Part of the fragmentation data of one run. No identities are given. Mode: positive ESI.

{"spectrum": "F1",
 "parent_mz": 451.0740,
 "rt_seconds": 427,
 "m_z": [123.0528,149.0240,171.0064,205.0503,206.0521,207.0665,208.0664,229.0283,229.0486,230.0542,263.0954,263.1066,264.0988,395.0789],
 "ab": [49,374,312,66,81,999,75,41,996,84,283,71,40,41]}

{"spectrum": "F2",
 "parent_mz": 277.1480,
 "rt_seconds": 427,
 "m_z": [69.0370,79.0508,80.0571,84.0504,105.0761,119.0866,123.1150,133.1083,137.0594,137.0660,143.0829,147.0856,149.0221,149.1426,157.1037,161.1395,163.1203,166.1225,172.0843,175.1108,201.0473,202.0902,213.0087,220.1026,231.1007,233.1614,250.1881,259.2126],
 "ab": [510,273,302,381,309,733,223,244,562,221,266,503,273,417,600,266,316,237,295,287,999,316,244,252,395,438,331,230]}

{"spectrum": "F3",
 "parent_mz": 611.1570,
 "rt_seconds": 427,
 "m_z": [149.0202,149.0318,159.0656,207.0655,215.0941,247.1029,265.1056,265.1158,266.1108,279.1080,287.0858,291.1584,305.0904,305.1209,312.0885,343.1398,363.1006,368.1822,387.1096,407.1429,429.1107,453.1105,453.1317,454.1111,463.1511,540.6787,541.2261,582.4523],
 "ab": [131,153,212,980,410,83,847,521,236,97,131,129,114,147,129,83,93,97,276,85,178,999,352,85,83,103,91,85]}

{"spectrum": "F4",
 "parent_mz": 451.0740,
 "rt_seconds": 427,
 "m_z": [92.0645,149.0241,171.0066,205.0499,206.0586,207.0660,208.0674,229.0496,230.0509,263.0907,265.1034,288.1402,369.2208,384.2026,389.1666],
 "ab": [44,464,160,148,49,783,58,999,113,212,44,69,68,46,87]}

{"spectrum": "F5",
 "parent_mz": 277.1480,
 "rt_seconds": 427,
 "m_z": [79.0537,106.0779,107.0517,121.1007,131.0852,136.0790,137.0584,137.0638,138.0617,140.0518,149.1062,149.1444,151.0811,151.1185,151.9270,171.1262,189.0682,195.0844,201.0466,217.1011,222.1353,231.1066,232.0887,246.1337,259.2010,261.1812,263.1689,273.0845],
 "ab": [396,279,201,565,279,214,481,433,292,344,208,324,195,188,259,188,422,279,999,311,324,324,350,195,629,188,460,273]}

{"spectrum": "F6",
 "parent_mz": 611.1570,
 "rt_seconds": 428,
 "m_z": [110.0639,149.0120,149.0239,149.0386,159.0613,207.0672,215.0937,228.1692,248.1057,265.1040,265.1151,266.1161,305.1000,306.0984,355.0764,387.1027,387.1158,453.1185,454.1283,496.9732,511.1621,527.1302,559.1290,560.1286,563.2530,576.3324,577.1223,594.3366],
 "ab": [140,120,478,152,115,805,317,129,146,708,563,157,188,118,115,179,173,999,249,413,281,154,126,149,135,168,171,131]}

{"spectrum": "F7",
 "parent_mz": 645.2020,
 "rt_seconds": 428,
 "m_z": [149.0189,149.0263,157.0486,189.0558,207.0653,247.0985,265.1074,335.1170,355.0858,413.1190],
 "ab": [53,226,100,42,999,171,149,41,88,104]}

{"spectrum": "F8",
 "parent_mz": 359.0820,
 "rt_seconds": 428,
 "m_z": [77.0391,93.0759,99.0895,100.0159,105.0351,109.1050,111.0665,122.0651,143.0480,157.0659,161.0977,163.0755,163.0831,164.0799,260.0906,277.2228,278.2126,288.1348,313.1461,319.1870,321.6548,341.3133],
 "ab": [88,52,44,52,887,50,72,41,61,56,53,999,290,107,58,46,97,42,77,66,87,42]}

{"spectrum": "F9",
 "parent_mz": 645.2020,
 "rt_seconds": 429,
 "m_z": [149.0242,189.0526,207.0658,208.0700,247.0972,265.1006,265.1109,355.0840,363.1042,413.1270],
 "ab": [185,59,999,50,188,48,127,93,59,113]}

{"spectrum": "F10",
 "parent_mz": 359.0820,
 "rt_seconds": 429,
 "m_z": [83.0849,105.0354,106.0379,132.0863,137.0975,163.0752,164.0788,173.0526,173.1195,176.0279,190.0873,195.0759,195.0902,203.1123,207.0727,232.0574,242.1615,244.0959,253.1929,269.1581,276.2118,277.1290,278.2133,287.2228,315.2328,343.0894],
 "ab": [46,657,44,113,51,999,75,50,50,65,47,45,44,58,90,44,45,47,44,64,46,60,49,40,66,48]}

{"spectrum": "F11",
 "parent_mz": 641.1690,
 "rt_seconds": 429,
 "m_z": [149.0243,171.0620,171.0728,207.0666,229.0692,247.0575,265.1078,269.1104,287.1144,395.0937,435.1228,436.1325,436.1541,469.0841,493.1527,493.1741,493.1911,494.1815,624.3282],
 "ab": [47,52,73,127,259,58,82,132,136,88,999,165,49,48,97,188,79,104,58]}

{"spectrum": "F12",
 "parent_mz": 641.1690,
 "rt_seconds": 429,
 "m_z": [149.0214,161.1387,171.0655,171.0738,207.0632,229.0691,265.1046,265.1169,269.1000,287.1049,287.1192,288.1110,375.1285,395.0712,435.1086,435.1277,436.1291,442.2236,493.1608,493.1746,493.2079,494.1714],
 "ab": [70,67,142,41,124,254,90,74,162,134,73,64,54,74,514,999,270,46,194,454,42,66]}

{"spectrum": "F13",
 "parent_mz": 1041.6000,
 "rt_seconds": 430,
 "m_z": [221.2024,520.6489,542.3201,551.8643,563.1005,581.2953,584.1973,607.1807,650.1635,657.6713,672.1412,715.7266,730.3463,765.2541,767.3002,821.3343,850.6369,873.2624,943.3776,949.5591,953.6113,980.2742,989.6132,1025.6255,1025.9974,1029.2861,1032.4598,1034.3887],
 "ab": [561,328,383,328,328,328,397,356,999,356,342,383,739,479,452,465,493,548,548,424,342,356,465,328,397,356,452,411]}

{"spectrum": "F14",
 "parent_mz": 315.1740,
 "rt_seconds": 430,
 "m_z": [117.0650,117.0749,124.0397,145.0657,145.0741,146.0590,151.0514,152.0525,188.0683,216.0671,233.1309,234.1379],
 "ab": [50,115,61,161,45,40,999,70,46,60,426,74]}

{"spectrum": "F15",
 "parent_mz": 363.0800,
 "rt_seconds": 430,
 "m_z": [121.0301,149.0244,150.0259,189.0550,207.0658],
 "ab": [47,999,78,175,243]}

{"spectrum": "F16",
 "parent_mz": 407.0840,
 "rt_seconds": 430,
 "m_z": [123.0803,131.0056,149.0173,149.0267,150.0263,150.0598,160.0762,161.0613,171.0097,171.1146,172.1408,204.9766,207.0619,207.0708,208.0714,208.0799,209.1729,229.0493,230.0569,261.1759,262.1630,287.1213,293.1524,345.2453,347.1929,348.1244,362.0289,389.2320],
 "ab": [122,70,152,566,122,90,68,75,320,78,83,72,561,719,158,105,87,999,93,87,77,78,78,72,87,72,80,72]}

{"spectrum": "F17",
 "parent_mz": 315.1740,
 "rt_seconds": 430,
 "m_z": [117.0685,124.0381,131.0489,143.0461,143.0542,145.0647,146.0586,151.0524,152.0517,173.0548,188.0739,188.1036,216.0677,216.0767,233.1281],
 "ab": [95,43,52,59,44,242,120,999,57,42,78,44,170,53,512]}

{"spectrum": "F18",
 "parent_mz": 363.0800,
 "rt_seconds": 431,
 "m_z": [99.0077,121.0279,149.0239,150.0281,189.0556,207.0670],
 "ab": [54,58,999,73,139,278]}

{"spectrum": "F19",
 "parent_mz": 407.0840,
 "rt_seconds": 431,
 "m_z": [80.0316,93.0734,109.0626,141.0963,149.0182,149.0261,152.0562,159.1164,161.0596,171.0031,207.0658,207.0789,208.0643,219.1010,229.0350,229.0473,229.0571,230.0505,247.2256,257.1262,265.1028,319.2297,326.2225,347.1844,361.2453,389.0801,389.2530,390.2350],
 "ab": [105,146,114,114,458,713,207,158,147,596,999,371,214,109,156,599,187,125,108,120,114,146,122,172,146,146,120,111]}

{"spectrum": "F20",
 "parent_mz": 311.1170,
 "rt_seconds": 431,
 "m_z": [83.0547,84.0906,93.0697,109.1027,112.1157,114.0890,115.0576,128.1537,137.0950,147.0852,147.1224,148.0042,150.0475,173.1303,174.0411,175.1493,184.0798,189.0010,190.1028,196.1200,209.1397,210.1913,220.0837,221.1295,229.1702,241.1283,282.1705,290.0500],
 "ab": [223,250,232,455,401,241,250,366,321,366,303,312,214,232,348,232,339,500,250,419,312,366,223,294,999,259,241,223]}

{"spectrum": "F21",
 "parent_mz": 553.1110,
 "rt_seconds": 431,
 "m_z": [149.0248,207.0649,229.0475,230.0500,363.1013,363.1152,395.0745,413.1203,435.1033,453.1186],
 "ab": [95,304,999,87,51,42,262,57,128,63]}

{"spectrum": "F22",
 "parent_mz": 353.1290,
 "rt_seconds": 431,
 "m_z": [72.0543,97.0754,112.1089,117.0790,121.0353,142.1273,150.0977,155.0022,179.9975,181.0777,184.1277,192.1181,193.0785,194.1139,198.1492,201.0999,203.0884,207.0954,211.0825,225.0904,255.1106,272.0383,275.1311,293.1722,294.1854,296.1178,312.1539,313.1866],
 "ab": [373,482,409,327,291,436,309,272,327,263,509,400,409,263,327,282,663,263,327,309,354,380,363,999,618,354,572,562]}

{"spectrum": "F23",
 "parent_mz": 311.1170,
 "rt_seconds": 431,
 "m_z": [93.0783,105.0353,130.0620,133.1100,136.0883,136.1153,136.1345,138.0380,141.1113,147.0130,149.1342,150.0627,159.1137,163.0410,171.0442,185.1304,189.0047,190.1266,193.1554,199.8318,211.0534,214.0955,214.1439,229.1676,229.1754,230.1904,248.1158,294.1820],
 "ab": [511,475,341,401,365,608,329,450,377,377,329,401,341,365,341,511,450,401,511,329,475,633,523,999,625,523,389,329]}

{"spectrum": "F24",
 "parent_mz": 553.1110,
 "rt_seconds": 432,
 "m_z": [149.0248,171.0083,207.0670,229.0465,230.0513,395.0763,413.1310,435.1058],
 "ab": [130,50,454,999,94,215,105,216]}

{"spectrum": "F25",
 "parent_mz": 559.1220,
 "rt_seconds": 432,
 "m_z": [100.1249,135.0425,149.0222,179.0329,189.0591,207.0694,237.0799,238.0684,243.0322,265.1154,336.1813,338.1990,345.0591,353.2827,355.0848,363.1090,363.1193,385.0937,403.0969,403.1082,404.1090,461.1522,471.3013,502.2050,541.2599,541.2804,542.2990,542.3845],
 "ab": [110,117,201,999,220,155,467,87,108,222,162,100,143,117,189,683,301,725,87,118,148,136,186,139,100,195,201,137]}

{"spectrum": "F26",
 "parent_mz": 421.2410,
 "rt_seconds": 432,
 "m_z": [149.0234,157.0574,189.0532,189.0651,207.0673,223.0970,240.2332,241.2359,247.0947,277.0686,334.2482],
 "ab": [105,40,79,46,110,59,999,206,67,54,45]}

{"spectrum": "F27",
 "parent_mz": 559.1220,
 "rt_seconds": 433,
 "m_z": [89.0654,157.0504,160.1249,179.0334,197.0428,207.0657,229.0495,237.0708,237.0792,238.0835,265.1108,296.1527,296.2502,336.1887,345.0485,363.1111,363.1354,364.1111,385.0878,385.1016,386.1003,403.0948,403.1169,421.1336,442.1179,461.1453,474.7586,513.2827],
 "ab": [116,136,89,999,97,104,219,115,308,123,200,275,89,130,191,596,91,318,587,277,189,117,158,137,97,150,115,146]}

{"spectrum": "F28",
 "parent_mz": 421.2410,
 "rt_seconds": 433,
 "m_z": [117.0792,127.0475,143.1124,147.1289,149.0203,149.0269,149.0370,157.0456,189.0507,189.0655,207.0662,215.0885,240.2343,241.2341,247.1335,256.1810,265.0529,277.0676,277.1480,328.0553,328.0649,359.1857,403.2484,413.7069,421.2360],
 "ab": [47,42,41,88,68,239,49,76,136,54,147,42,999,89,42,61,41,44,46,64,138,42,60,98,240]}

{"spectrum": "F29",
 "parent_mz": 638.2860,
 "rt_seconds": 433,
 "m_z": [69.0349,155.0704,156.0740,173.0801,241.1077,259.1180,277.1273,345.1550,363.1679],
 "ab": [115,999,55,102,357,302,42,222,63]}

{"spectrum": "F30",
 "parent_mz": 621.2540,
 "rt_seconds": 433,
 "m_z": [69.0343,155.0708,156.0727,173.0823,207.0656,241.1105,259.1143,259.1270,277.1301,345.1670,413.1248,621.2571],
 "ab": [189,999,61,76,91,152,74,50,77,43,135,44]}

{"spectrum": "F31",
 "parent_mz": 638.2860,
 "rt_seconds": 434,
 "m_z": [69.0324,155.0704,156.0739,173.0821,191.0921,241.1070,259.1169,277.1265,345.1555,363.1669,431.1900],
 "ab": [76,999,56,170,53,329,308,60,178,89,45]}

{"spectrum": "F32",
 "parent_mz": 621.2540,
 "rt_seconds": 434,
 "m_z": [69.0333,69.0384,155.0703,173.0816,207.0709,241.1074,259.1216,265.1140,345.1595,413.1286],
 "ab": [141,85,999,178,50,231,204,46,68,181]}

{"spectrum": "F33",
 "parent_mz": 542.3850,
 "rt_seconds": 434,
 "m_z": [96.0826,100.1147,131.0759,149.0225,159.0868,175.0815,207.0713,208.0766,251.1160,265.0958,265.1080,292.2784,307.1789,318.1064,320.0080,338.1492,358.0354,403.2381,406.0991,446.2484,463.3386,481.1685,481.2434,485.2916,485.3076,486.3009,496.2851,497.2565],
 "ab": [241,741,340,272,222,303,527,315,235,281,361,241,432,315,358,241,266,620,315,402,340,408,383,952,999,278,272,599]}

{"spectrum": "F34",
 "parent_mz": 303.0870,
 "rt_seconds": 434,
 "m_z": [131.0656,148.0157,148.0254,175.0341,176.0130,203.0283,204.0346,285.1058,286.1087,286.1187],
 "ab": [45,75,161,148,60,999,121,991,107,48]}

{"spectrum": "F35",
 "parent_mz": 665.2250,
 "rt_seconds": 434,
 "m_z": [149.0175,173.0860,207.0673,235.0631,241.1183,321.0818,321.0952,329.1676,337.1131,363.1077,389.1112,389.1221,407.1250,408.1390,449.1536,453.1065,466.4015,475.1622,493.1711,523.2869,540.3339,561.1915,579.1969,580.2109,616.2031,621.2137,648.2576,648.4365],
 "ab": [165,145,186,199,145,234,373,175,253,230,228,785,820,165,175,233,294,388,725,162,307,226,999,149,219,219,300,149]}

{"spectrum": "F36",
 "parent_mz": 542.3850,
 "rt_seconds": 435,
 "m_z": [138.1277,149.0191,181.1045,183.1022,205.0640,208.0847,229.1687,241.1529,249.1207,256.0643,265.1057,309.1762,322.2153,355.8896,362.1572,403.2265,408.1996,418.1942,468.2099,481.1776,484.1257,484.8109,485.3061,497.2324,498.2573,500.2761,501.2660,524.2122],
 "ab": [286,449,293,308,406,301,428,541,331,549,375,624,338,338,338,999,293,308,375,323,331,323,886,316,286,293,293,301]}

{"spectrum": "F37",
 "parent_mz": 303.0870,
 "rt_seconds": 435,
 "m_z": [131.0661,148.0220,175.0300,175.0409,203.0280,204.0322,285.1063,286.1099],
 "ab": [51,158,111,57,999,126,835,211]}

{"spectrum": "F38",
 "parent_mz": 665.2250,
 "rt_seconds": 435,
 "m_z": [143.1078,149.0229,175.1119,213.0136,217.0484,241.1018,265.1040,266.1079,330.1628,387.1640,389.1266,390.1420,407.1283,408.1330,424.2355,441.1868,475.1543,483.1175,493.1670,525.2548,559.3641,561.2140,580.2238,584.7228,626.2484,643.7997,647.3120,665.2347],
 "ab": [147,169,150,167,140,310,334,140,150,150,263,286,591,331,150,164,150,143,218,164,204,157,187,266,181,177,167,999]}

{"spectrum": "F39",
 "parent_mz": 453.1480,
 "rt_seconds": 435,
 "m_z": [195.0637,281.1003,282.1063,367.1384],
 "ab": [387,999,68,428]}

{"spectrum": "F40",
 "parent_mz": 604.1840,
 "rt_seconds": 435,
 "m_z": [99.0089,112.1141,149.0233,157.0496,207.0647,265.1002,265.1102,266.1086,266.1191,363.1078,413.1366,604.1899],
 "ab": [76,43,257,999,422,135,462,46,49,159,48,45]}

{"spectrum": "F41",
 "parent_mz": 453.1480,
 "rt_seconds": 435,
 "m_z": [195.0641,281.1005,282.1057,367.1373,368.1400],
 "ab": [370,999,89,491,58]}

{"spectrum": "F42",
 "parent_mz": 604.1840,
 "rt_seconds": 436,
 "m_z": [149.0243,157.0490,157.0576,207.0688,240.1125,265.1080,266.1151,363.1059,377.1579,546.2366],
 "ab": [414,999,240,574,48,415,56,282,55,48]}

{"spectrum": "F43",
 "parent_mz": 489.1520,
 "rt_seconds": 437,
 "m_z": [149.0237,189.0558,207.0655,208.0702,265.1079,266.1136,297.0389,355.0846,413.1196],
 "ab": [547,149,999,130,448,62,140,215,71]}

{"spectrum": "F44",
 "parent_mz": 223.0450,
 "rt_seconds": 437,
 "m_z": [77.0434,97.9696,99.9365,102.0259,103.0545,111.0465,117.0600,121.0292,123.0838,129.0304,129.0377,140.0855,140.9670,141.0641,141.9585,149.0202,152.0612,167.0842,176.0600,178.0750,179.0875,180.1036,206.1065,207.1074,208.1052,208.1190,209.1291,221.1183],
 "ab": [178,999,299,491,229,173,257,973,327,348,298,229,234,206,178,187,307,388,501,398,267,322,426,407,279,253,201,196]}

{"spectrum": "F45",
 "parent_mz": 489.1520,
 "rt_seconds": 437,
 "m_z": [149.0230,189.0512,189.0608,207.0655,208.0717,265.1072,297.0343,297.0463,355.0816,356.0891,413.1154,413.1323],
 "ab": [758,68,94,999,108,493,76,87,250,45,54,54]}

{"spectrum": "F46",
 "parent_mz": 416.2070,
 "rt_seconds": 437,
 "m_z": [150.0999,160.0795,175.0901,207.0679,216.1048,219.1530,221.0845,257.1649,258.1710,259.2264,353.3146,372.3262],
 "ab": [82,66,98,132,42,50,40,999,108,53,65,43]}

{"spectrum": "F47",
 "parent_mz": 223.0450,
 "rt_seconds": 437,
 "m_z": [78.0164,93.0373,96.9748,97.9463,97.9638,117.0699,121.0301,129.0339,142.0506,142.0622,148.0333,157.0962,157.1080,167.0784,176.0592,177.0650,178.0752,183.0427,193.1056,194.0973,194.1127,195.0598,208.0940,208.1139,208.1246,209.0807,209.1148,209.1260],
 "ab": [518,493,961,683,594,531,569,772,658,582,556,455,948,569,405,493,481,544,556,544,594,620,481,999,772,455,468,531]}

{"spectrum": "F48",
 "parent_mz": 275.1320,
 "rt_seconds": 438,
 "m_z": [109.0311,115.0522,123.0810,133.0358,133.0661,143.0838,162.1142,166.1566,174.1285,175.0720,176.0061,189.0586,189.1305,192.1859,193.1688,193.1800,194.1253,201.1337,203.0868,203.1639,213.2427,216.0970,229.1687,230.0933,230.1067,231.1066,233.1699,260.0849],
 "ab": [73,73,88,65,57,92,122,124,80,61,57,76,63,117,174,113,69,65,727,63,63,59,122,999,609,140,117,90]}

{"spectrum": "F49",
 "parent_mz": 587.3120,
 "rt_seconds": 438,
 "m_z": [86.1030,99.0049,102.0602,114.0969,149.0259,157.0521,207.0675,207.0761,208.0738,244.1547,249.1303,251.0891,265.1104,281.1301,317.0471,339.0979,347.1908,385.1782,390.2323,409.7411,413.1212,419.0941,444.6786,511.2501,541.1440,542.1877,546.1268,570.3563],
 "ab": [352,309,460,252,439,999,309,677,474,661,309,309,323,309,331,359,323,388,367,273,446,359,395,338,280,280,252,316]}

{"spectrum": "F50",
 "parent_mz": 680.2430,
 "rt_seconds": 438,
 "m_z": [157.0482,157.0560,171.0600,207.0662,215.0912,265.1073,305.0751,349.1215,354.2396,355.0735,381.1210,413.1237,414.1300,471.1727,472.1703,483.2755,529.2128,541.1698,557.0979,558.1057,564.7122,569.1582,570.1777,587.1783,631.8561,645.2159,663.3401,671.3434],
 "ab": [69,108,61,598,65,707,70,69,56,63,60,999,138,150,67,67,100,111,90,101,68,121,67,71,77,71,77,69]}

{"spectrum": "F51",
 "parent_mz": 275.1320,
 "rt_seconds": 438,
 "m_z": [129.0697,134.0985,192.1763,203.0866,230.0990,246.1344,261.1506],
 "ab": [44,53,58,157,999,62,45]}

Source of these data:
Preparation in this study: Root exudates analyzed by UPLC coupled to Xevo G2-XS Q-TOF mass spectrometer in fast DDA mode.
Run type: pooled QC
Title: CoverCrop RootExudates LCMS/MS DDA
